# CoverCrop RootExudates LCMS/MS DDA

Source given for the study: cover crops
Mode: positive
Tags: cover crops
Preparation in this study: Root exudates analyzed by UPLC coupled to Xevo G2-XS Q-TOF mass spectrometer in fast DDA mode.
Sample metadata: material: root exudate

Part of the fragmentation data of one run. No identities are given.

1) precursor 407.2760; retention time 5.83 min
# m/e rel_int
96.0861 8
100.1129 8
114.0913 100
155.1288 10
182.1567 8
196.1617 6
196.1712 12
209.1680 12
212.1717 7
213.1967 13
213.2054 10
229.1648 10
237.0693 6
256.0953 5
257.1122 5
264.1815 4
268.2225 8
268.7193 4
270.1521 5
279.1558 6
309.2602 9
310.2686 5
322.2533 6
325.2007 5
326.2837 27
333.2633 7
340.2521 6
390.3198 5

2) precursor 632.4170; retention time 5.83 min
# m/e rel_int
262.1720 71
328.2461 96
464.3587 99
470.6893 100
555.1486 71
601.8308 79
601.9439 79

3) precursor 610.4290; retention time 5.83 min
# m/e rel_int
114.0896 32
160.0823 22
210.1463 26
228.1583 34
324.7504 49
340.2697 22
341.2457 65
344.7177 41
388.2836 26
388.8049 50
389.8283 21
397.3101 91
415.8512 25
454.3364 49
479.3602 23
481.3659 25
510.3858 33
518.8959 22
523.3906 22
536.3929 25
537.9241 41
538.3977 36
538.4232 100
592.4585 24
601.4473 35
601.9435 83
602.4452 42
602.9471 29

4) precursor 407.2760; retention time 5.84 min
# m/e rel_int
96.0798 6
96.0856 8
100.1128 13
112.1182 13
114.0917 100
115.0919 9
119.0692 7
138.1274 8
148.1232 9
149.0230 6
164.1405 6
196.1725 8
209.1670 6
213.1969 17
220.1848 12
228.1637 10
257.0971 6
258.1151 12
259.1474 12
270.1439 8
270.1554 12
279.2149 8
289.1231 6
322.2462 11
322.2614 7
323.2324 11
326.2813 12
390.3121 8

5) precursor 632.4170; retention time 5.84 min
# m/e rel_int
133.0881 84
283.2007 100
459.1784 97

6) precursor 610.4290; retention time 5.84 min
# m/e rel_int
114.0984 53
228.1595 28
228.1781 25
322.2511 25
324.7503 20
340.2593 26
341.2429 23
341.2556 37
379.2940 23
402.1591 38
431.8192 25
454.3477 32
467.3357 20
472.8718 26
501.3650 29
510.3912 32
536.3918 21
537.9180 86
538.4180 100
538.9186 32
544.9072 33
545.9130 25
581.9050 22
601.4422 57
601.9346 69
601.9540 38
602.4402 29
602.9516 26

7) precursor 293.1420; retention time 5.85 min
# m/e rel_int
115.0854 4
133.1038 5
151.1161 8
155.0686 51
200.0692 4
211.1177 8
235.1304 100
236.1371 11
275.2185 6

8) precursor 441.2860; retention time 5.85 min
# m/e rel_int
70.0638 7
70.0694 5
89.0589 5
112.1193 5
114.0932 100
115.0927 5
121.1090 4
130.0505 10
149.0238 6
150.0314 5
182.1617 7
196.1739 14
209.1653 7
210.1437 7
211.1524 5
227.1151 4
228.1588 14
228.1733 9
245.0720 6
253.1718 4
308.2803 4
322.2454 6
323.2304 5
326.2775 7
345.0901 8
378.3033 5

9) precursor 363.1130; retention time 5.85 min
# m/e rel_int
91.0572 41
96.0865 51
104.0456 76
107.0846 36
112.1081 51
114.0909 42
128.0549 42
133.1126 41
137.9796 100
145.0515 66
145.0927 35
160.0792 73
167.1220 40
178.1041 43
196.1503 49
223.0638 40
235.0085 38
239.1846 48
251.9772 43
257.1569 40
282.1241 41
282.1490 76
282.1936 53
290.1811 43
304.1611 52
305.0957 91
319.1130 78
321.1150 65

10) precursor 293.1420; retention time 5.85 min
# m/e rel_int
79.0572 4
81.0748 6
93.0746 5
97.0689 8
109.0677 6
115.0701 7
115.0788 6
119.0905 5
146.0653 4
155.0664 26
155.0737 22
156.0722 10
159.1189 6
160.1294 10
161.0956 5
169.0805 4
210.1091 5
211.1097 8
212.1036 8
235.1324 100
236.1351 11
248.1677 5
275.2141 5
293.1418 8

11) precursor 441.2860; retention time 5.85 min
# m/e rel_int
70.0679 9
96.0809 8
100.1120 7
101.1145 6
104.1107 4
112.1137 10
114.0920 100
115.0962 10
130.0493 5
133.0873 6
149.0213 8
162.1236 7
166.1214 6
169.1249 7
197.0798 5
198.1885 8
210.1451 8
212.1690 8
228.1637 8
240.1566 7
267.2137 6
293.1839 7
295.2434 6
296.2057 6
303.2444 5
326.2724 11
341.2494 6
441.2872 6

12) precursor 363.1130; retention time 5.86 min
# m/e rel_int
96.0854 39
111.0802 33
114.0900 45
117.0556 30
123.0869 40
128.0787 32
141.1084 42
149.0217 30
160.0728 100
160.0802 52
164.0424 30
178.1018 57
179.0767 27
180.1049 36
181.0729 28
181.1274 48
205.0884 43
213.1459 39
223.1645 28
225.1112 41
245.1023 81
245.1095 28
275.1186 33
275.1638 47
282.1460 52
285.1644 35
345.1755 34
363.1174 67

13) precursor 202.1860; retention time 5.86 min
# m/e rel_int
65.0361 19
81.0187 24
91.0555 19
116.0588 22
117.0661 30
120.0006 47
121.0137 100
121.0628 21
127.0578 29
128.0614 57
134.0054 21
143.0538 21
145.0650 21
145.0728 60
145.1082 48
147.0564 20
159.0929 91
160.0654 28
161.0669 29
172.0035 20
173.0947 20
174.0889 20
182.0607 27
184.2065 21
184.9996 21
185.2112 21
187.0962 20
188.0894 31

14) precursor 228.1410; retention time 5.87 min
# m/e rel_int
171.1040 14
171.1118 8
184.1055 9
184.1137 30
185.1224 22
186.1233 4
198.1273 18
199.1355 100
200.1432 15
212.1449 5
213.1501 27
213.1599 11
214.1572 5

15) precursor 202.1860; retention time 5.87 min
# m/e rel_int
57.0688 63
83.0142 38
91.0525 100
95.0523 38
100.0216 35
101.9488 52
105.0682 32
116.0387 68
119.0861 43
121.0595 57
121.0653 68
127.0581 55
129.0663 65
133.1053 89
135.0748 45
144.0455 69
145.1008 57
155.0852 38
157.0605 38
157.0764 58
157.1026 37
169.0598 48
170.0810 62
171.0995 72
175.0472 37
177.0710 35
184.2100 35
187.1415 52

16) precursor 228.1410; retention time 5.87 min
# m/e rel_int
170.0951 6
171.1055 12
184.1071 5
184.1148 18
185.1211 22
186.1279 4
198.1276 15
199.1357 100
200.1424 12
213.1510 33

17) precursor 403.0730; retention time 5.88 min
# m/e rel_int
112.1106 4
149.0250 65
171.0078 33
207.0664 56
229.0487 100
230.0526 10

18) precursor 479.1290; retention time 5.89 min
# m/e rel_int
189.0622 4
207.0672 21
215.0536 6
265.1077 100
266.1089 7
266.1207 11
375.1042 7

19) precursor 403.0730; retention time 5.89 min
# m/e rel_int
149.0246 82
150.0290 5
170.9995 5
171.0072 16
171.0151 4
207.0665 88
208.0677 5
229.0473 100
230.0574 9
331.2146 5

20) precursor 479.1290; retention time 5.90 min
# m/e rel_int
149.0229 5
207.0662 31
215.0561 9
229.0473 5
265.1072 100
265.1183 32
266.1112 16

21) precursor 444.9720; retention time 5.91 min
# m/e rel_int
99.0495 10
100.1101 9
114.0923 100
119.0855 7
121.1029 10
136.0598 8
148.1252 9
155.1350 12
162.1163 7
196.1693 34
196.1805 9
209.1668 18
210.1516 14
211.1849 7
220.1840 11
227.1742 12
228.1599 10
230.0531 8
268.2121 13
322.2528 7
324.1604 10
324.7643 9
326.2817 11
340.2649 8
341.2560 9
398.3176 7
401.1860 9
436.3146 7

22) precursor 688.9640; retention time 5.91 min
# m/e rel_int
631.4434 100
643.5837 70
661.1074 74

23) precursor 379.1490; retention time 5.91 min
# m/e rel_int
117.0575 10
117.0649 5
128.0506 10
145.0526 30
160.0761 100
161.0808 5

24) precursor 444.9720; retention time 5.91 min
# m/e rel_int
100.1112 17
114.0913 100
114.1016 38
136.0595 16
138.1340 17
155.1284 18
155.1381 15
196.1716 12
196.1817 43
209.1685 32
210.1478 27
213.2011 29
219.1678 20
220.1846 22
228.1724 20
268.2237 19
283.2481 11
322.2456 21
323.2379 14
324.7542 19
326.2810 22
333.2712 12
335.2489 12
340.2652 11
389.8120 24
404.0999 12
434.3473 12
436.3305 29

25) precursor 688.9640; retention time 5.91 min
# m/e rel_int
681.4844 100

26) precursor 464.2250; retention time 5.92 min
# m/e rel_int
243.0925 49
255.0827 4
255.0962 6
256.1004 56
257.1093 100
258.0779 8
273.1068 9
286.0793 12
287.1191 58
302.0980 6
370.1272 5
388.1412 6
434.1482 57

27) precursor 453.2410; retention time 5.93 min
# m/e rel_int
100.1149 59
114.0925 100
114.0989 41
147.1160 37
159.1534 79
160.0782 55
184.0807 33
201.1690 41
210.1073 47
213.2078 40
220.2002 33
222.1662 44
228.1729 62
268.2079 36
286.1368 44
314.2964 55
326.2730 48
329.0869 39
349.2184 33
367.1826 48
396.7714 44
407.0816 45
407.3194 34
410.2269 37
435.2011 42
435.3339 38
436.3413 59
453.2448 84

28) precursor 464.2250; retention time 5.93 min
# m/e rel_int
114.0900 5
136.0607 5
242.0815 5
243.0870 20
243.0984 35
255.0945 19
256.1010 56
257.1084 100
258.0826 6
258.0978 4
273.1021 5
286.0784 4
287.1169 50
370.1313 4
434.1494 61

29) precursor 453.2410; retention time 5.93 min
# m/e rel_int
96.0825 39
114.0892 80
137.1004 32
143.1124 36
147.0490 30
184.0838 32
210.1640 65
213.2031 63
224.0975 37
227.1769 34
261.1139 35
268.2157 35
279.2008 31
292.1649 32
292.2293 35
301.1277 32
319.0379 29
323.1441 48
326.2206 56
341.2487 29
350.1449 37
372.2085 35
374.8235 34
406.7004 29
407.3215 64
429.8355 40
445.7595 44
453.2409 100

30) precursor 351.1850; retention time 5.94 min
# m/e rel_int
112.1210 31
120.0860 57
121.1136 39
123.0867 51
132.0765 42
132.0854 38
135.0771 32
136.0784 51
154.1186 33
163.0893 96
171.1152 32
173.0257 58
180.1601 80
183.0760 34
193.0380 46
196.1093 33
198.0922 37
206.0844 46
210.0817 38
211.0621 41
224.1245 100
232.0800 29
235.0945 44
248.0702 37
269.1957 34
270.0440 32
333.1748 30
334.2296 32

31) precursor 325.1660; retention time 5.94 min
# m/e rel_int
84.0917 4
100.1160 4
113.0179 10
113.0246 5
158.0686 5
161.0747 13
196.1696 7
202.1702 4
225.1042 100
225.1194 24
226.1099 10
243.1176 46
244.1174 6

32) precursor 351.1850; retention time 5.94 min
# m/e rel_int
105.0769 20
112.1142 23
113.0182 17
114.1271 21
115.0044 19
117.0674 18
131.0868 16
136.0584 16
150.0932 15
158.0668 15
163.0269 15
199.0765 27
207.0623 16
218.1029 25
219.1107 20
220.0536 15
226.1097 14
232.0924 17
238.1029 16
261.0760 14
269.1298 16
270.1550 28
293.1436 48
316.1564 14
316.2079 19
333.2126 36
333.2683 14
351.1863 100

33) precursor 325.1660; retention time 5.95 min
# m/e rel_int
96.0821 6
113.0211 13
121.0607 8
135.1185 6
144.0835 12
146.0950 8
151.1241 11
161.0708 18
161.0812 10
172.0803 6
173.1298 7
175.1271 6
211.0911 10
212.1295 6
225.1036 100
225.1168 55
226.1087 6
243.1157 39
243.1507 13
244.1746 7
265.1353 8
280.0593 5
284.1161 6
284.6855 6
292.0709 10
298.1082 8
307.1936 19
321.1203 10

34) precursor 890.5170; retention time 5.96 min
# m/e rel_int
385.2093 100
386.2148 13
641.8754 4

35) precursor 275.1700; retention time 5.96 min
# m/e rel_int
77.0395 6
79.0571 12
81.0699 16
91.0546 53
93.0710 20
103.0524 4
105.0700 100
106.0759 5
107.0815 10
107.0889 10
117.0707 26
119.0879 74
120.0928 5
121.1019 6
129.0703 6
131.0852 17
131.0951 12
133.1014 50
135.0818 4
145.1017 13
147.1149 29
149.0990 6
151.1093 4
159.1152 11
159.1215 8
171.1150 4
243.0899 5
243.1034 4

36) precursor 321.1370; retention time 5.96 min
# m/e rel_int
105.0704 10
114.0947 9
122.1157 13
139.0209 9
145.0735 13
149.0225 9
153.0490 9
159.1188 11
212.1785 11
229.0919 11
233.1513 78
234.1520 16
239.1002 10
239.1097 22
239.1455 9
239.1912 10
247.1015 20
256.1008 13
257.1092 12
258.0977 100
258.1128 34
259.1121 71
259.1742 25
275.1360 11
275.1593 66
293.0801 8
303.1539 30
303.2585 18

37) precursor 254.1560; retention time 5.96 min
# m/e rel_int
171.1062 100
172.1091 14
181.0752 56
181.0825 26
184.1156 28
185.1218 14
196.1105 10
196.1220 11
197.1238 16
209.0727 100
224.1432 31
238.1602 14
239.1667 30

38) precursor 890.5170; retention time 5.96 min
# m/e rel_int
289.1744 4
310.1891 6
385.2092 100
386.2098 19
595.3444 4
596.3546 5
641.8770 5
649.3939 4
650.3804 5
695.6773 4

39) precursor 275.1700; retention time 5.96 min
# m/e rel_int
77.0399 7
79.0542 12
81.0700 8
91.0549 41
93.0687 9
95.0864 8
105.0708 100
107.0878 19
117.0694 19
119.0869 53
129.0700 8
131.0871 26
133.0698 5
133.1015 44
145.1027 19
147.1184 30
159.1196 9
173.1310 5

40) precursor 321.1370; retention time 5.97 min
# m/e rel_int
101.0489 9
134.0562 12
149.0372 9
152.0621 13
173.0933 9
173.1092 13
178.0904 9
191.0870 14
231.0966 9
233.1415 17
233.1537 28
233.1638 15
234.1679 9
257.1037 9
258.0942 19
258.1084 88
258.1794 10
259.1136 100
259.1660 12
260.1210 12
273.1710 9
275.0672 11
275.1110 13
275.1669 45
288.1171 17
294.1210 12
303.1526 37
304.0900 9

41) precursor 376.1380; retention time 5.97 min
# m/e rel_int
256.0999 11
269.1077 9
270.1152 5
271.1233 100
272.1267 19
283.1236 7
327.1128 8
328.1191 5

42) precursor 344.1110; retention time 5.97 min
# m/e rel_int
130.0673 4
154.0671 5
169.0765 9
215.0829 11
256.1017 8
269.1085 43
270.1142 25
271.1238 100
272.1276 8
282.1176 5
327.1119 5

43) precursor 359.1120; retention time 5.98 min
# m/e rel_int
160.0781 5
256.0998 100
257.1046 16
269.1119 18
282.1183 20
283.1237 58
284.1281 10
327.1156 48
328.1182 12

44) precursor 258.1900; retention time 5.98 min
# m/e rel_int
129.0689 26
130.0697 33
131.0827 31
131.0934 24
132.0929 49
147.1037 100
148.1126 31
148.1270 40
184.1211 28
186.1259 29
196.1246 24
217.0970 25
228.1762 29
230.0929 30
242.1920 35
243.1996 30
256.0984 67

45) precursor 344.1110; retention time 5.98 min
# m/e rel_int
130.0651 6
169.0762 7
169.0864 4
215.0815 7
256.1021 9
269.1089 49
270.1136 20
270.1239 9
271.1235 100
272.1264 7
282.1217 4
327.1144 8

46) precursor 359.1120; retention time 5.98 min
# m/e rel_int
256.0997 100
257.1055 17
269.0998 7
269.1101 20
270.1113 6
282.1146 25
283.1238 79
284.1285 18
327.1142 43
328.1129 9
328.1302 9

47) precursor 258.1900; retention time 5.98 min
# m/e rel_int
91.0561 31
105.0710 52
115.0557 33
117.0725 37
118.0735 29
119.0836 35
129.0742 35
131.0850 41
132.0871 38
132.0940 35
142.0829 38
143.0910 31
144.0879 30
146.0978 35
147.1054 83
157.1075 40
158.1060 32
172.1179 47
174.1275 50
202.1616 35
214.1655 32
228.1729 58
231.0998 57
240.0762 47
240.1832 33
243.2048 37
256.0985 75
258.1927 100

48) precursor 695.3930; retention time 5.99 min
# m/e rel_int
367.1795 100
368.1831 17

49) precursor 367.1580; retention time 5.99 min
# m/e rel_int
59.0485 44
114.0894 41
167.1179 58
207.0647 33
209.0757 33
220.0990 36
221.0901 58
223.0993 94
226.1653 37
236.1756 35
237.0805 39
251.0899 72
251.1041 100
253.1487 37
255.1023 35
262.0999 40
267.1275 35
270.0703 34
271.0411 39
279.1503 51
285.1740 40
305.1538 43
307.1935 35
309.1669 37
331.1704 60
349.1656 35
350.2001 48
350.2158 36

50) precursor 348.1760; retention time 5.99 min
# m/e rel_int
79.0566 10
81.0700 18
105.0695 9
131.0822 5
195.0646 7
195.0749 7
207.0636 6
221.0846 9
223.1045 20
224.0760 6
224.1083 5
237.0818 18
251.0964 100
252.0944 7
252.1043 8
261.0842 10
262.0905 6
263.1035 4
267.0680 5
279.0911 6
331.1597 76
332.1641 20

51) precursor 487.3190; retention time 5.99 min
# m/e rel_int
81.0708 7
105.0774 7
107.0879 9
119.0851 9
121.1032 12
131.0854 12
133.1003 9
135.1177 8
143.0898 8
147.1145 9
159.1174 10
171.1143 9
185.1343 7
187.1140 11
275.2009 9
299.2025 7
301.2242 8
315.2352 7
341.2490 7
417.2650 8
423.3344 8
424.3352 8
433.3111 29
441.3430 10
451.3229 90
452.3201 10
469.3335 100
470.3379 29
